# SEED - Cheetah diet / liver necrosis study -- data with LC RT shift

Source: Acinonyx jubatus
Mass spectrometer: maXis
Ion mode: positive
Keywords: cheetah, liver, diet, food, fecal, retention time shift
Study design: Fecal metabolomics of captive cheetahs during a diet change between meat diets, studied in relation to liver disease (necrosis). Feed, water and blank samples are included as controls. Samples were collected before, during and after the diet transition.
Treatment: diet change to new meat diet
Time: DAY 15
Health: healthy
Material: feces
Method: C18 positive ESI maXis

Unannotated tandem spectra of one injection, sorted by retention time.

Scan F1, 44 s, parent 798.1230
    132.0802	4
    142.0651	4
    159.0920	6
    160.0761	95
    161.0787	15
    177.1033	100
    178.1047	15
    622.0258	7

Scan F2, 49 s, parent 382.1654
    84.9589	6
    138.0237	6
    156.0334	8
    174.0428	7
    184.0284	97
    185.0319	7
    202.0392	100
    203.0425	7
    220.0496	37
    283.0967	17

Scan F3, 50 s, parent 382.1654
    138.0217	5
    156.0344	12
    174.0439	15
    184.0292	100
    185.0302	6
    202.0390	96
    203.0409	9
    220.0499	26
    283.0993	11
    284.1000	6

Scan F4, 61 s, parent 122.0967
    77.0390	27
    79.0540	50
    80.0574	4
    95.0502	10
    103.0546	67
    104.0584	8
    105.0702	100
    106.0743	17

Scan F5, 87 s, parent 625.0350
    477.9903	5
    540.0067	14
    558.0173	5
    622.0287	100
    623.0320	17

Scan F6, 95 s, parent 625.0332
    477.9891	4
    540.0065	12
    622.0286	100
    623.0319	17

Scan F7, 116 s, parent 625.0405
    477.9898	5
    540.0063	13
    558.0176	4
    622.0291	100
    623.0318	18

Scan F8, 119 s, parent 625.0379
    477.9898	5
    540.0056	12
    622.0286	100
    623.0314	18

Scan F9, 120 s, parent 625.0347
    477.9904	5
    540.0068	15
    622.0289	100
    623.0322	18

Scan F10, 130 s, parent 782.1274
    144.0813	100
    145.0837	15
    161.1065	26
    622.0366	20

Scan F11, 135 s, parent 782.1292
    144.0811	100
    145.0836	10
    161.1066	17
    622.0292	15

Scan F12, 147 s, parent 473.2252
    116.0691	10
    122.0600	4
    166.0516	4
    195.0771	56
    196.0807	9
    223.0708	100
    224.0719	12
    232.1435	4
    294.1473	10
    322.1398	6

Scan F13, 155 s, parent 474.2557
    70.0669	7
    116.0703	9
    157.0981	22
    183.1130	16
    185.0941	13
    187.1078	100
    188.1119	11
    195.0779	43
    223.0717	70
    274.1375	13

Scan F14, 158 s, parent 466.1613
    127.0860	25
    169.0972	50
    170.1028	10
    201.0700	15
    240.1701	9
    257.1975	18
    267.0298	13
    323.1587	12
    448.1485	9
    466.1621	100

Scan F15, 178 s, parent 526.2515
    116.0713	17
    129.1020	6
    237.0888	25
    266.1147	33
    267.1170	6
    294.1088	100
    295.1120	13
    365.1838	28
    393.1742	15
    394.1819	7

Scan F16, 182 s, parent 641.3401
    127.0859	21
    136.0755	13
    206.1178	31
    217.1551	20
    234.1128	19
    235.1435	29
    244.0990	20
    261.1240	100
    262.1277	17
    360.1923	21

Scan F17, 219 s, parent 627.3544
    175.1207	14
    207.1268	15
    209.1405	13
    235.1189	29
    298.1780	14
    533.3148	24
    585.3680	15
    624.0328	100
    625.0420	17
    627.3481	11

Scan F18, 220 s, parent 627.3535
    166.0624	6
    175.1176	8
    189.0865	7
    207.1159	7
    235.1186	8
    423.1975	7
    533.3158	8
    542.0189	6
    624.0360	100
    625.0322	16

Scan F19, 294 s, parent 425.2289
    123.0800	8
    151.0762	5
    189.1234	7
    369.2442	8
    425.2296	100

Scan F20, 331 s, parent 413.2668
    107.0856	5
    197.1300	5
    411.2538	16
    413.2645	100

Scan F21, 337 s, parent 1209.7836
    435.2472	5
    819.5085	100
    820.5121	49
    821.5150	15
    822.5170	4

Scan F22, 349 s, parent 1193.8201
    413.2674	100
    414.2707	26
    415.2733	4
    605.3967	4
    803.5435	13
    804.5468	7

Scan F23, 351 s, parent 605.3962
    325.2532	29
    371.2602	22
    408.2427	91
    408.7445	53
    409.2480	32
    417.2481	36
    426.2534	100
    426.7553	69
    427.2182	36
    445.2269	45

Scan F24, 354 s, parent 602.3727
    325.2536	21
    408.2429	74
    408.7446	39
    409.2469	16
    417.2478	32
    417.7508	18
    426.2536	100
    426.7545	47
    427.2170	23
    445.2277	41

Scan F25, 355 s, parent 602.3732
    325.2527	27
    408.2421	74
    408.7451	31
    409.2502	16
    417.2494	27
    426.2527	100
    426.7573	45
    427.2179	36
    427.2538	16
    445.2256	38

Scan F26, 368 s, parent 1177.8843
    339.2692	6
    357.2797	100
    358.2829	26
    375.2899	17
    376.2934	4
    785.5919	12
    786.5960	6

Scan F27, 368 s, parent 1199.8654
    413.2669	100
    414.2706	30
    415.2825	100
    416.2864	26
    433.2936	12
    807.5743	16
    808.5778	8

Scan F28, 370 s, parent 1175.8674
    339.2693	6
    355.2637	12
    357.2795	100
    358.2830	24
    373.2745	18
    374.2779	5
    375.2899	15
    783.5754	8
    784.5791	4
    785.5903	6

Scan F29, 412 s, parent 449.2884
    133.1026	2
    337.1608	2
    377.2804	3
    395.2986	3
    449.2873	100

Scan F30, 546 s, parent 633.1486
    123.0423	3
    184.8903	6
    224.0666	3
    227.0375	3
    299.0726	4
    301.0551	4
    356.0681	5
    357.0726	6
    358.0668	5
    633.1489	100

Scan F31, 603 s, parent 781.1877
    175.0330	3
    223.0601	3
    281.0506	3
    341.0169	3
    355.0723	3
    356.0693	5
    357.0695	5
    361.0281	4
    779.5015	3
    781.1874	100

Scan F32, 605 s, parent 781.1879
    107.9677	5
    123.0433	5
    193.0827	5
    225.0447	5
    299.0605	4
    355.0693	6
    357.0638	4
    452.2856	4
    781.1874	100

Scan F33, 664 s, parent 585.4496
    123.0416	8
    137.0590	5
    209.0808	11
    237.1069	6
    283.1152	8
    311.1495	5
    529.3859	8
    582.2727	6
    582.3705	18
    585.4496	100

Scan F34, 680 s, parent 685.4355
    685.4350	100

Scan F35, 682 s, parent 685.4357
    685.4343	100

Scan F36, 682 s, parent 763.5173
    101.0714	100
    102.0728	5
    107.9658	6
    158.9630	12
    197.0797	7
    209.0814	12
    216.9251	5
    226.9514	13
    237.1144	7
    319.1852	5

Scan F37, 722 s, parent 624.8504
    158.9644	5
    216.9220	5
    226.9519	12
    540.0087	9
    558.0208	5
    622.0291	100
    623.0365	17

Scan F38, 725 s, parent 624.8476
    216.9228	6
    226.9503	8
    477.9884	5
    540.0034	11
    622.0294	100
    623.0316	18

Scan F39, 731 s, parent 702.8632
    90.9761	6
    158.9644	28
    226.9514	100
    227.9553	6
    294.9361	8
    362.9243	10
    430.9125	5
